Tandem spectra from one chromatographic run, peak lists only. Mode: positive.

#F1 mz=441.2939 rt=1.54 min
114.090 79
128.105 29
142.086 37
169.134 31
171.003 49
226.953 31
236.033 332
304.021 32
315.159 70
441.298 999

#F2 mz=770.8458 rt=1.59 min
158.966 109
226.951 999
249.061 124
273.120 95
362.928 297
430.913 336
431.921 85
434.062 83
495.941 99
498.906 233

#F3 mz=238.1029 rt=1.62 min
117.056 268
132.081 442
160.076 723
161.084 154
165.090 155
175.063 141
176.070 255
177.078 201
190.086 134
192.102 999

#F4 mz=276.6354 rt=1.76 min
120.080 207
127.050 159
190.080 108
191.085 408
192.093 999
202.079 248
203.085 301
204.095 135
205.098 175
220.089 747

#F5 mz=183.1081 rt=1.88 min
103.053 253
105.069 59
118.064 61
120.080 502
121.084 48
122.059 49
122.096 999
123.100 65
124.039 128
131.048 53

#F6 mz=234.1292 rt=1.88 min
98.022 142
109.064 146
132.080 366
138.091 149
160.076 705
175.063 260
176.070 338
177.078 145
190.087 156
192.102 999

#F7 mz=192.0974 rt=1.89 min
98.059 496
102.054 101
104.052 363
116.049 531
133.032 153
144.044 999
144.064 164
145.048 107
162.055 332
163.058 72

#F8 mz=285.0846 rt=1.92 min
103.052 704
130.064 370
131.048 999
158.060 358
175.063 545
190.087 491
191.086 288
192.094 420
220.088 392
236.092 320

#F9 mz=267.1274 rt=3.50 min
98.059 47
105.069 47
107.048 999
108.051 45
110.070 106
120.080 40
122.025 65
134.026 52
233.139 48
267.131 109

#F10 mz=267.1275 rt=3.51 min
97.966 77
103.053 57
107.048 999
108.052 83
110.069 107
120.080 127
122.026 59
134.026 187
196.094 110
267.131 143

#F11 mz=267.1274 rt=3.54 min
105.067 130
107.048 999
110.069 399
112.035 234
120.080 278
131.048 131
134.027 228
137.106 131
196.094 424
267.131 361

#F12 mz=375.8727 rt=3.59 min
102.053 367
112.038 321
128.106 704
132.102 409
134.025 622
156.102 614
227.066 454
247.129 999
368.657 537
374.254 330

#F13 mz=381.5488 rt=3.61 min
128.106 184
133.060 133
156.101 179
272.161 131
325.222 118
338.025 175
355.688 118
367.244 551
375.876 999
376.209 414

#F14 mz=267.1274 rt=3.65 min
107.048 240
110.070 521
112.035 471
120.079 336
134.027 312
152.056 303
177.101 219
196.093 984
205.133 320
267.131 999

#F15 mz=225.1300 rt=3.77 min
97.074 98
105.043 250
107.048 171
114.102 95
120.080 257
122.095 999
124.039 202
147.091 165
164.118 91
181.145 157

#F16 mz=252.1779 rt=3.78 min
121.074 87
122.083 49
149.070 94
150.078 97
151.086 252
164.096 68
177.103 58
193.134 999
194.137 104
252.181 65

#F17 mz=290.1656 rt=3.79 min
104.052 999
112.085 571
120.081 585
129.067 564
130.066 519
131.050 609
134.026 779
182.116 574
188.108 512
211.144 574

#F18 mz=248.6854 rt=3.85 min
99.091 84
111.091 182
128.106 503
132.101 213
135.091 132
136.062 101
163.086 230
164.094 257
165.102 97
193.133 999

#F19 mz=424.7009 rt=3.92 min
116.069 57
118.031 74
120.080 52
128.106 999
129.107 84
134.026 397
136.042 594
156.102 386
264.124 80
389.171 66

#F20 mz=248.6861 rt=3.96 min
111.090 62
120.080 32
128.106 999
129.109 66
132.101 387
153.113 41
156.101 105
174.113 140
193.133 112
235.145 39

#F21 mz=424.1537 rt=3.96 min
116.069 75
120.079 70
128.106 999
129.107 101
134.027 353
136.042 661
156.101 413
264.123 140
341.151 76
389.170 50

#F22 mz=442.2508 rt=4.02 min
116.015 195
131.128 209
162.022 193
224.074 174
265.064 253
305.096 920
323.105 576
385.712 999
386.212 388
442.253 846

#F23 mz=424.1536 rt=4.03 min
120.080 54
126.101 81
128.106 999
129.108 83
134.026 484
136.042 608
156.101 336
264.122 139
341.148 58
389.171 95

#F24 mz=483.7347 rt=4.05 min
136.075 361
183.149 489
211.145 430
227.136 401
245.113 462
261.121 649
279.132 333
298.174 374
376.188 557
483.737 999

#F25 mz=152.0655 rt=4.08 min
96.044 33
103.053 207
104.056 33
106.065 52
120.043 999
121.045 33
134.059 39
137.046 599
138.051 58
152.065 22

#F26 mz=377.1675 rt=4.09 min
120.080 233
126.090 164
129.101 449
134.026 332
146.059 241
169.133 173
217.118 191
243.088 999
320.689 143
375.194 184

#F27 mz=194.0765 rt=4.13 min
105.043 25
106.064 208
107.048 999
107.069 33
108.051 57
119.071 26
120.080 612
121.082 60
148.075 174
149.107 27

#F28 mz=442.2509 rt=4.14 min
162.023 292
224.074 303
265.065 372
305.095 999
323.106 759
357.180 333
385.712 564
427.304 486
439.265 347
442.254 424

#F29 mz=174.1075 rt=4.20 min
103.054 88
115.052 150
117.067 102
118.063 86
128.061 250
128.107 215
129.065 103
132.101 999
133.102 127
149.107 123

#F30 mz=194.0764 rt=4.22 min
105.056 21
106.064 208
107.048 999
107.069 26
108.051 74
119.072 38
120.080 652
121.083 49
134.059 33
148.075 165

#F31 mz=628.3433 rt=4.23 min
227.139 147
597.839 991
598.336 884
598.836 401
599.335 129
619.834 959
620.331 999
620.831 457
621.332 167
628.347 333

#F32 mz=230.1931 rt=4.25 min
98.058 355
100.038 553
101.021 999
103.053 244
105.068 247
120.080 350
130.064 185
133.030 190
134.977 249
173.062 183

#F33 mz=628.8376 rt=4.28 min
227.139 86
597.839 366
598.333 743
598.834 381
599.333 136
619.834 507
620.328 999
620.829 600
621.330 186
628.841 450

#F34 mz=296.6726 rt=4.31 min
114.090 404
128.106 999
134.027 141
142.086 229
156.101 158
201.055 185
212.150 190
213.160 135
246.149 135
290.139 120

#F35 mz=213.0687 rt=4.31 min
107.048 146
114.090 997
120.080 146
164.070 611
165.073 153
173.039 244
173.060 172
183.148 142
211.143 999
213.071 183

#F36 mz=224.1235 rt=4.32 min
105.069 81
106.064 87
107.048 999
108.052 82
120.080 398
121.066 72
148.075 237
178.123 238
179.125 63
224.126 63

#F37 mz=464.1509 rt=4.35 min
99.090 217
104.052 365
107.048 187
128.106 445
156.101 481
177.102 999
201.054 372
403.234 252
445.259 369
461.287 238

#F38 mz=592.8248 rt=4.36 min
134.026 751
211.144 776
284.162 625
330.202 999
476.739 658
562.319 849
584.317 792
584.814 910
590.323 646
591.322 946

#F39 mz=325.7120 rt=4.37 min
104.051 152
116.070 293
129.101 913
150.058 115
169.133 333
197.129 180
226.155 999
227.157 123
244.165 105
269.173 699

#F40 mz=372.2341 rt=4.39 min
112.086 22
126.101 40
159.091 60
188.071 74
205.097 37
230.165 42
256.211 24
279.198 351
279.699 102
372.237 999

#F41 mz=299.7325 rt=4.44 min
95.059 61
114.090 315
131.050 68
142.085 102
173.059 999
174.064 137
201.055 694
202.057 96
211.076 126
225.055 160

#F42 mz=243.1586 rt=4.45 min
130.064 349
136.111 999
137.115 238
159.091 178
178.134 298
188.070 329
195.160 587
204.113 262
239.150 948
240.154 210

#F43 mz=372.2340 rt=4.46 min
112.086 21
126.101 41
131.048 30
159.092 58
188.071 59
205.097 38
279.198 328
279.699 95
280.200 20
372.237 999

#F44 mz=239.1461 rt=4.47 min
105.043 121
108.079 59
124.038 135
134.096 191
136.111 999
137.115 94
161.107 156
178.134 100
195.160 159
204.113 154

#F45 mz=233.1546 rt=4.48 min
112.086 279
114.036 332
128.106 528
130.063 279
132.101 997
159.094 236
177.138 301
185.163 264
220.144 999
231.172 444

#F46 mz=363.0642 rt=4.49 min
97.075 97
104.052 60
120.080 59
133.031 170
134.026 999
135.027 72
184.042 117
229.101 214
230.103 59
361.125 152

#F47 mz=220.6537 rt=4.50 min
97.009 486
103.053 739
115.052 807
120.078 999
130.064 616
132.045 424
134.956 554
141.070 486
189.070 520
191.086 684

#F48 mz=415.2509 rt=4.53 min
104.069 924
120.080 520
162.092 160
166.087 317
173.060 192
201.054 999
225.055 126
279.066 161
297.076 868
298.079 146

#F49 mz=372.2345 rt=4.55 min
112.086 35
131.048 141
159.092 60
188.071 64
250.053 46
279.198 309
279.699 85
342.714 36
363.723 33
372.238 999

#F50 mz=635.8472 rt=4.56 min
241.155 91
604.847 449
605.342 778
605.842 410
606.345 114
626.842 524
627.336 999
627.836 522
628.338 200
635.850 375

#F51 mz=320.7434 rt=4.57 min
114.090 999
128.106 72
142.085 880
185.137 83
185.164 287
202.167 127
213.160 327
298.223 109
315.250 898
316.253 147

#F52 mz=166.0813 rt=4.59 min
99.999 25
103.053 896
104.057 39
105.043 37
105.060 44
107.047 27
119.074 28
120.080 999
121.082 152
151.039 24

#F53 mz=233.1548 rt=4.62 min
112.086 274
115.084 230
120.080 194
132.079 248
159.091 723
171.081 219
173.043 196
188.070 254
189.091 354
217.086 999

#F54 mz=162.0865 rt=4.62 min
103.053 727
105.043 99
105.068 102
106.063 102
115.052 322
117.056 346
120.080 999
128.060 81
130.066 220
132.079 232

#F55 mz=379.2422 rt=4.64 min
112.086 18
126.102 35
159.092 51
188.070 68
205.097 26
230.165 29
256.213 17
286.206 286
286.707 86
379.245 999

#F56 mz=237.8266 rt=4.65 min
112.086 318
115.085 174
130.064 284
132.080 358
146.059 193
157.108 279
159.092 999
188.070 382
189.090 194
217.086 314

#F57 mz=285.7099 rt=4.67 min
100.110 244
114.090 856
126.102 294
130.065 254
142.086 429
151.037 209
159.091 269
188.070 322
237.830 304
285.713 999

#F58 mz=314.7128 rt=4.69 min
114.090 491
126.102 191
130.064 201
142.086 370
188.070 478
205.096 220
237.831 328
253.165 189
286.207 172
314.717 999

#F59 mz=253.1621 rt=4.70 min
112.086 310
126.102 399
130.064 872
146.059 331
159.092 602
170.060 316
188.070 999
188.150 389
221.160 268
237.831 599

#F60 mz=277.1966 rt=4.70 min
112.086 740
115.086 999
126.102 877
130.064 786
159.092 907
188.071 989
220.089 692
221.159 537
256.214 473
263.202 660

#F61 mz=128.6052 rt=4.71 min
100.000 155
101.037 202
102.049 90
103.053 999
103.075 108
104.056 112
105.043 185
105.067 121
109.014 112
127.055 121

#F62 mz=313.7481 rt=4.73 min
114.090 999
142.085 909
143.089 62
185.165 178
188.175 246
196.133 75
213.160 416
220.168 67
301.260 92
313.752 91

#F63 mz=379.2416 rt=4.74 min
126.102 29
159.092 46
188.071 54
205.097 25
230.165 29
286.205 278
286.707 80
287.209 15
349.721 16
379.245 999

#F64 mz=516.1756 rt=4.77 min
133.085 78
152.070 55
177.110 35
184.043 73
302.084 45
329.095 999
330.099 152
331.095 36
379.245 45
516.179 465

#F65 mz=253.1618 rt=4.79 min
112.086 296
126.102 347
130.064 778
159.092 574
170.060 290
188.070 999
188.150 333
221.160 313
237.831 751
238.165 319

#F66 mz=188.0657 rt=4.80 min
97.967 138
117.934 138
118.066 245
122.070 124
132.100 126
143.086 126
144.112 999
145.928 171
146.060 351
163.088 168

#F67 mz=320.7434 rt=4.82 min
114.090 999
142.085 723
157.133 250
185.128 720
186.132 75
213.169 97
230.197 178
298.212 460
299.215 76
320.747 185

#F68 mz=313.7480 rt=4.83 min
114.090 999
116.015 134
142.085 950
185.165 198
188.176 291
201.054 177
213.160 449
297.076 141
301.259 122
313.752 142

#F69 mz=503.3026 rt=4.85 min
120.079 279
133.086 999
136.063 278
156.101 168
177.113 279
183.149 500
211.143 657
358.193 158
379.248 238
392.217 244

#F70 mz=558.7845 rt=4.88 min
120.080 112
211.144 61
217.134 49
245.129 41
485.254 317
485.756 179
555.350 114
555.432 60
556.347 66
558.787 999

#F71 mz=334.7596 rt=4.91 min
114.090 999
115.094 60
142.085 824
143.089 58
185.165 378
213.161 451
230.197 160
326.245 380
327.248 68
334.763 123

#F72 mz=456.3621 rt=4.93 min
114.091 999
142.085 898
185.164 196
213.162 165
326.249 170
334.763 426
335.264 150
343.282 700
344.285 124
456.366 828

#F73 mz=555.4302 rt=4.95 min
114.090 449
120.079 125
131.048 246
142.085 539
211.143 126
213.160 444
326.243 248
334.762 218
343.280 238
555.434 999

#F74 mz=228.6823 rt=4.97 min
105.068 339
107.046 265
114.099 305
115.053 265
129.070 327
131.046 502
145.928 378
162.095 282
173.057 429
181.097 999

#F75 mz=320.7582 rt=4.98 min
100.111 553
114.090 432
128.106 262
142.086 457
151.038 519
156.101 163
191.069 175
227.175 176
259.060 999
301.071 173

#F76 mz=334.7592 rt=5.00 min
114.090 999
142.086 899
143.089 64
185.165 451
213.161 518
214.164 58
230.197 178
326.245 494
327.248 85
334.763 188

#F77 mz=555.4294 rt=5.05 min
114.091 317
131.048 833
177.032 395
183.149 401
201.055 375
211.144 375
229.154 428
247.110 999
326.242 323
528.824 327

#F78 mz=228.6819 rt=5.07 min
103.053 356
107.048 351
117.068 322
121.028 999
125.068 341
128.106 439
131.047 297
152.029 336
181.100 292
191.068 439

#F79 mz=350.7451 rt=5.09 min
114.090 390
118.067 999
142.086 357
213.161 135
217.137 297
230.197 80
245.132 107
343.281 548
344.284 95
350.748 145

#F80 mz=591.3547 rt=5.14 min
98.060 330
133.086 999
169.133 324
177.112 520
183.147 473
197.126 348
211.144 639
243.134 253
301.150 422
327.134 315

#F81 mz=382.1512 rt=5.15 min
131.048 398
134.026 768
142.086 173
199.180 164
340.259 229
341.771 999
342.272 371
343.280 470
357.297 176
379.245 238

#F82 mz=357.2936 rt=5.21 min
100.111 999
114.090 923
118.068 199
128.061 84
128.106 336
134.027 267
142.086 388
156.102 100
173.041 82
262.170 85

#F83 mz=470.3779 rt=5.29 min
120.078 320
131.048 354
136.061 390
157.063 514
183.150 485
201.054 552
211.144 813
263.139 999
360.189 916
361.191 387

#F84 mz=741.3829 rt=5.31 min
133.085 44
134.098 37
183.149 44
201.054 66
285.076 78
298.079 41
315.030 55
316.034 37
418.098 50
741.385 999

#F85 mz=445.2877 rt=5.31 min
128.106 226
136.061 401
156.101 275
161.107 999
173.108 151
201.053 143
215.108 140
250.143 139
387.239 250
445.293 172

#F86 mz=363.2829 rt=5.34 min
95.084 76
113.095 105
114.090 78
122.027 576
133.085 56
134.026 999
142.085 170
142.122 56
201.054 48
234.115 371

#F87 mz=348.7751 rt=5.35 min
100.111 999
114.090 349
128.106 215
142.086 289
156.101 146
199.180 122
227.176 119
230.197 82
343.281 411
348.779 127

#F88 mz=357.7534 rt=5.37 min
100.111 361
102.066 243
114.090 328
118.068 999
124.079 139
133.085 347
142.085 383
217.137 294
343.282 248
357.756 230

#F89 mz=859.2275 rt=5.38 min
97.027 22
136.061 712
137.063 36
348.070 999
349.073 108
410.025 39
540.034 64
859.228 42

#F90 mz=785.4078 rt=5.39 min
97.026 25
99.043 22
133.085 51
136.061 122
177.112 17
179.117 21
348.069 120
349.073 34
393.265 20
785.409 999

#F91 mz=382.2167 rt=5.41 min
114.090 647
133.085 232
142.086 661
144.077 195
185.165 636
213.161 830
326.244 999
327.247 223
329.265 280
379.245 165

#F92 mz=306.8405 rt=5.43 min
173.060 107
201.055 281
202.059 40
241.086 59
251.070 36
269.081 598
270.084 106
287.091 999
288.095 164
305.103 23

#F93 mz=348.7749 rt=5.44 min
100.111 999
114.090 424
128.106 342
142.085 367
156.101 239
213.160 156
227.176 164
340.260 194
343.281 205
348.778 210

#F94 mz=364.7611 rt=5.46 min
100.111 999
114.091 231
118.067 204
128.107 258
142.086 171
156.101 267
199.181 169
201.055 410
227.176 146
285.076 209

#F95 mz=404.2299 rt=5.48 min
122.064 342
133.086 999
134.026 164
144.076 623
147.079 149
155.070 171
157.065 150
166.090 468
177.112 403
188.104 156

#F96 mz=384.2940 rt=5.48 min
102.066 462
124.080 330
133.085 999
134.026 226
142.085 184
155.099 221
177.112 288
185.165 185
213.160 230
326.244 300

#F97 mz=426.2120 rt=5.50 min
96.043 145
122.064 108
126.054 438
133.085 334
136.061 999
144.065 653
236.164 127
302.197 125
348.070 810
426.215 276

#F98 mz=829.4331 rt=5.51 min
97.026 96
133.085 106
136.061 458
144.064 100
157.067 84
297.074 87
348.070 378
392.234 79
455.254 102
829.437 999

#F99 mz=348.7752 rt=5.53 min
100.111 999
114.090 237
128.106 142
142.085 231
156.101 112
185.164 109
213.160 100
227.177 103
340.260 158
348.779 141

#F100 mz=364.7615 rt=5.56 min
100.111 707
114.091 280
118.067 999
128.106 168
134.026 133
142.085 226
231.152 210
343.281 126
357.296 291
364.765 251

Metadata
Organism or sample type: Photorhabdus or Xenorhabdus
MS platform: impact
Preparation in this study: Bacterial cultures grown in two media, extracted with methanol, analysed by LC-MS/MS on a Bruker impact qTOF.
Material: bacterial culture extract
Method: Bruker impact qTOF LC-MS/MS
Extract: methanol
Study: PhotoXeno Thai screen
Keywords: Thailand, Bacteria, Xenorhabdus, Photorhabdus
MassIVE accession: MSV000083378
